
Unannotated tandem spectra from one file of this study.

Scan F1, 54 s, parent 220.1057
INTENSE	42.034	68.049	82.066	104.108	110.060	116.034	126.058	138.102	161.093	170.055	176.121	185.054	202.070	202.076	220.104	220.108
MODERATE	128.069

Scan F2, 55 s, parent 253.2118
INTENSE	104.107
MODERATE	60.080

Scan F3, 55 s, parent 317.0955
INTENSE	317.096
MODERATE	104.108	122.923	129.055	167.042	300.072
FAINT	108.044	110.993	113.021	134.081	138.018	155.043	156.985	170.042	184.062	184.068	189.006	200.096	202.067	210.073	228.083	237.052	255.094	271.017	273.104	282.070	299.083	299.087

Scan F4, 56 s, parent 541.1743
INTENSE	541.173
FAINT	158.921	198.083	211.038	347.098	353.130	379.117	381.079	381.106	395.089

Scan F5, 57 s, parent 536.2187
INTENSE	109.028	127.039	145.048	163.059	195.086
MODERATE	61.028	81.033	85.029	91.038	177.075	325.113	357.139
FAINT	97.027	141.015	141.053	192.023	314.130	519.193

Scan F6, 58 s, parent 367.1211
INTENSE	367.121
FAINT	67.054	68.049	99.047	103.037	132.113	146.018	187.107	205.057	205.068	206.056	217.067	220.074	229.084	234.106	331.129	350.021	350.054

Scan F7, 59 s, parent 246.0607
INTENSE	44.050	72.081	90.055	132.077	133.079	133.081	158.082
MODERATE	43.029	45.053	55.018	55.054	74.022	82.029	84.080	91.057	101.024	114.066	115.088	128.034	129.100	130.087	132.117	147.113	157.097	167.034	174.042	175.109	205.068	228.047	229.154
FAINT	68.050	69.033	71.013	112.039	113.024	246.064

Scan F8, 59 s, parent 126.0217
INTENSE	44.050	126.022
MODERATE	40.970	80.964	84.044	108.012
FAINT	45.033	79.045	84.961

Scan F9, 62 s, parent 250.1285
INTENSE	41.038	55.053	59.067	118.086	173.042	232.117	250.130
MODERATE	43.017	56.050	57.034	68.049	70.064	70.065	72.043	72.082	84.081	88.039	94.066	95.061	98.061	100.076	117.076	131.070	133.060	133.062	137.052	146.080	160.096	178.087	190.071	196.098	200.066	205.080	235.103
FAINT	179.083	209.088

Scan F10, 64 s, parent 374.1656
INTENSE	81.033	109.028	127.039	195.086
MODERATE	69.034	71.049	84.080	85.083	99.043
FAINT	44.049	57.033	85.027	91.038	100.076	129.055	141.055	145.049	158.081	177.076	200.091	328.185	344.239

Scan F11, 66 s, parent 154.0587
INTENSE	95.061	112.087
MODERATE	40.961	42.034	43.018	60.081	68.049	136.048	136.087
FAINT	41.038	53.038	56.050	67.015	82.052	83.062	92.049	107.060	112.037

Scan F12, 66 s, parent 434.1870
INTENSE	75.045	91.039	93.055	145.049	163.061	255.108
MODERATE	57.033	61.028	61.030	69.033	73.028	85.028	97.029	135.065	201.042	244.110	325.115	434.189
FAINT	103.039	107.033	152.047	153.073	222.090	262.101	317.147	319.094	331.198	417.162

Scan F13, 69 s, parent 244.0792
INTENSE	72.081	114.091	131.118	203.052	244.079
MODERATE	58.065	67.053	68.048	70.065	84.044	84.081	84.083	104.107	112.052	114.066	141.046	185.092
FAINT	40.962	41.038	57.033	60.044	61.084	65.038	69.034	95.059	112.049	121.054	128.073	129.066	135.044	154.107	155.082	173.096	200.120	200.173	226.070

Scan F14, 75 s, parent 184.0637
INTENSE	60.080	86.096	104.107	184.063
MODERATE	44.049	45.033	56.049	58.066	65.040	71.072	78.034	83.058	94.028	94.065	98.971	98.984	124.999	138.103	141.068
FAINT	43.043	44.010	67.055	69.033	70.066	75.044	81.058	87.043	120.079	138.022	166.049	166.088

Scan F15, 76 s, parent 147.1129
INTENSE	84.081
MODERATE	43.017	45.034	56.050	84.045	130.050	130.086
FAINT	42.034	43.055	44.050	58.066	64.926	65.022	70.065	83.050	88.048	102.063	130.068

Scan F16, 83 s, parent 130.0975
INTENSE	70.065	84.081
MODERATE	43.054	56.050	112.087	130.097
FAINT	41.038	42.034	43.030	71.049

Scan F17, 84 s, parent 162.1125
INTENSE	43.018	121.050	162.113
MODERATE	41.039	43.055	45.057	55.055	57.033	58.065	60.081	70.065	73.065	84.045	84.082	102.055	102.090	103.039
FAINT	45.053	56.050	56.058	59.049	76.075	79.055	85.027	85.064	87.045	94.039	96.045	97.027	98.097	99.044	100.075	103.062	126.090	144.100	144.140

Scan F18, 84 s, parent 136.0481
INTENSE	89.067	136.050
MODERATE	88.061

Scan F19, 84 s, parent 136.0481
INTENSE	89.067	136.050
MODERATE	88.061

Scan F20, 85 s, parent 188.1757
INTENSE	43.018	72.081	100.039	100.076
MODERATE	42.034	43.029	44.049	45.033	45.045	74.060	84.080	117.102	128.071	142.086	156.078	171.151	188.177
FAINT	53.039	58.066	60.045	70.065	72.044	72.046	82.065	84.044	87.056	110.061	126.091	128.107	129.066	143.081	170.064	171.076

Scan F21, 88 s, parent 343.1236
INTENSE	55.020	57.033	69.033	70.064	88.039	105.039	114.066	127.039	133.075	134.096	145.048	163.061	177.064	181.039	192.085	209.092	243.145	325.134
MODERATE	70.066	85.028	97.028	118.087	123.053	129.053	130.050	144.065	146.051	168.076	175.118	189.140	206.084	265.068	266.254	290.094	302.122	308.108

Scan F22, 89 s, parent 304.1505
INTENSE	84.081	130.086	147.113	304.151
MODERATE	44.049	70.037	70.065	98.097	101.059	199.108	240.134	286.131
FAINT	43.018	45.044	59.068	70.028	88.040	93.043	112.103	114.055	116.068	117.076	135.090	143.117	154.052	184.143	191.101	214.104	229.117	236.111	240.140

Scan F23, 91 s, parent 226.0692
INTENSE	96.044	226.070
MODERATE	45.034	55.020	55.053	57.046	71.012	72.081	85.028	94.028	99.969	110.072	123.076	124.040	129.058	131.034	144.065	145.070	152.080	180.077	180.079	209.068
FAINT	43.017	43.055	68.050	84.946	95.061	99.064	105.039	109.054	109.076	111.054	123.091	165.066	208.107	209.118

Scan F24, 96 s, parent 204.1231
INTENSE	43.018	85.028	126.055	204.123
MODERATE	60.054	70.064	84.045	87.044	145.049	160.088	160.094
FAINT	45.033	55.042	74.060	74.071	88.076	93.057	98.096	112.112	144.067	144.103	145.955	156.068	158.092

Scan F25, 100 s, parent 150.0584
INTENSE	44.049	56.050	61.010	67.054	104.053	150.056
MODERATE	43.017	45.035	74.024	74.061	82.040	86.088	94.054	102.056	116.045	133.032	135.054
FAINT	57.034	94.066

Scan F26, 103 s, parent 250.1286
INTENSE	114.067
MODERATE	44.050	232.118
FAINT	55.055	115.040	133.062	150.092	250.132

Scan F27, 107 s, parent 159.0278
INTENSE	55.054	70.065	72.044	72.081	72.936
MODERATE	43.018	56.048	57.057	69.070	72.057	84.044	87.044	88.048	98.072	101.058	112.086	113.082	114.091	118.087	140.085	141.105	159.027
FAINT	56.942	86.036	100.074	113.090

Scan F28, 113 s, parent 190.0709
INTENSE	43.018	56.049	84.045	84.080	95.060	130.050	131.027	144.102	148.061	172.133
MODERATE	41.039	45.034	55.054	57.032	57.034	57.070	60.056	65.039	70.065	82.066	85.085	98.060	102.056	109.100	116.070	126.092	136.087	144.100	144.114	148.053	154.088	172.096	173.158
FAINT	44.014	68.057	104.073

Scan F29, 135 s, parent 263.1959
INTENSE	86.096	132.101
MODERATE	44.049
FAINT	43.054

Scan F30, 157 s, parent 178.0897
INTENSE	61.011	84.081	87.027	102.057	105.044	132.056	133.032	137.046	160.051	178.091
MODERATE	44.050	46.065	55.018	55.037	58.065	58.994	74.059	74.990	78.034	79.028	85.030	94.040	95.059	95.061	102.053	115.020	117.077	130.086	133.030	160.055
FAINT	41.038	46.996	100.067	118.064	131.995	132.084
